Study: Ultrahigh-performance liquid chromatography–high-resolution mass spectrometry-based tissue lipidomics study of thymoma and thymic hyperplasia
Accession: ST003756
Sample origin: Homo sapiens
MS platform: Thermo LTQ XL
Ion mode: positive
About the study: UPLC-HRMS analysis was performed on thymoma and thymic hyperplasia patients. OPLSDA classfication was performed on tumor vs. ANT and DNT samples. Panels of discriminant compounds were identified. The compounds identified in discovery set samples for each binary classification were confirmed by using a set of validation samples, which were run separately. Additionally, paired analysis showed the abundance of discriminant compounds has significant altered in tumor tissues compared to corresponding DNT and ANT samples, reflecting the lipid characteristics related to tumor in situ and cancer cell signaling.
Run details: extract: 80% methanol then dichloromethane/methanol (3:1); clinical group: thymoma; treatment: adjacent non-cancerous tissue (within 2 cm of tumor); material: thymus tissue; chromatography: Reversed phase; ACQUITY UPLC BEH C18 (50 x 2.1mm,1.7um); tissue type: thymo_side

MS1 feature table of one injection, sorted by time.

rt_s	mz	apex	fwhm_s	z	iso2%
650	991.796	5.2e3	82	-	-
650	816.571	4.7e3	47	-	-
651	116.143	4.3e4	188	-	-
653	1002.756	3.0e3	14	-	-
654	990.793	7.9e3	86	-	-
655	790.651	3.0e3	39	-	-
656	123.091	5.6e3	73	-	-
657	800.613	2.5e4	18	1	11
657	752.556	1.1e4	18	1	12
658	114.091	6.8e3	58	-	-
662	143.154	1.0e4	71	-	-
662	702.540	4.8e3	21	-	-
663	838.629	3.4e4	18	1	12
663	949.786	3.9e3	43	-	-
664	595.611	5.1e3	17	1	-
665	550.553	1.4e4	15	1	-
665	622.610	5.8e3	17	1	-
665	272.937	3.2e3	50	-	-
667	732.551	1.9e4	17	1	-
667	198.712	3.9e3	13	-	-
667	758.566	3.8e3	31	1	-
667	992.809	3.7e3	12	-	-
668	762.598	2.6e4	25	-	-
672	813.616	4.7e3	17	-	-
672	782.565	3.4e3	13	-	-
673	196.816	6.1e3	8	-	-
674	948.783	6.3e3	56	-	-
674	1080.738	4.0e3	12	-	-
677	478.291	9.1e3	18	-	-
677	615.493	8.6e3	14	1	-
677	631.467	4.1e3	16	1	-
678	761.586	2.6e4	17	1	-
678	196.818	5.9e3	23	-	-
678	198.705	4.6e3	10	-	-
679	654.564	3.9e3	18	1	-
679	124.038	3.5e3	41	-	-
680	198.703	3.2e3	6	-	-
680	300.201	3.0e3	19	-	-
686	735.606	6.9e3	17	-	-
686	688.606	5.5e3	21	-	-
686	704.555	4.0e3	20	-	-
687	641.508	7.7e3	14	1	-
687	151.061	6.5e3	32	-	-
687	736.606	5.9e3	46	-	-
687	139.049	5.4e3	20	-	-
687	118.122	3.2e3	38	-	-
688	754.571	7.3e3	18	-	-
688	657.482	3.4e3	14	-	-
688	817.670	3.1e3	22	-	-
689	734.603	1.3e4	18	-	-
689	109.075	6.0e3	84	-	-
689	920.752	3.6e3	57	-	-
690	760.616	3.6e3	23	-	-
692	947.770	7.2e3	61	-	-
692	816.667	7.1e3	19	-	-
692	689.609	3.0e3	28	-	-
693	116.106	1.2e4	222	-	-
693	755.574	4.1e3	21	-	-
693	918.735	3.9e3	64	-	-
693	780.587	3.4e3	17	1	-
696	728.556	2.4e4	19	1	8
696	974.798	1.1e4	74	1	19
696	946.767	1.1e4	64	-	-
696	198.707	4.1e3	21	-	-
696	244.190	3.1e3	27	-	-
697	762.631	5.8e3	9	-	-
697	198.704	3.9e3	15	-	-
699	972.782	1.1e4	83	1	-
700	848.693	3.6e3	37	-	-
700	758.567	3.3e3	18	-	-
700	830.600	3.1e3	24	-	-
701	302.305	1.3e4	229	-	-
701	611.606	7.0e3	16	1	-
701	784.580	3.7e3	13	-	-
701	820.662	3.1e3	60	-	-
703	566.549	2.1e4	16	1	-
703	762.568	4.6e3	12	-	-
704	765.607	7.3e3	17	-	-
704	759.604	5.9e3	18	1	-
704	144.138	3.1e3	23	-	-
705	738.622	3.6e3	31	-	-
706	429.263	3.0e3	13	-	-
707	789.644	1.1e4	5	-	-
707	781.616	4.5e3	13	-	-
707	874.709	4.1e3	26	-	-
708	762.641	1.1e4	15	-	-
708	829.596	6.7e3	19	-	-
708	811.646	4.7e3	5	-	-
708	945.754	4.5e3	31	-	-
708	762.568	3.9e3	9	-	-
708	794.824	3.5e3	33	-	-
709	796.582	3.7e4	16	1	10
709	196.816	8.5e3	5	3	-
709	198.709	6.0e3	11	-	-
709	788.713	4.6e3	20	-	-
709	788.739	4.3e3	17	-	-
710	811.597	5.7e3	20	-	-
710	788.532	4.5e3	8	1	-
710	788.501	4.5e3	6	-	-
710	788.773	3.2e3	19	-	-
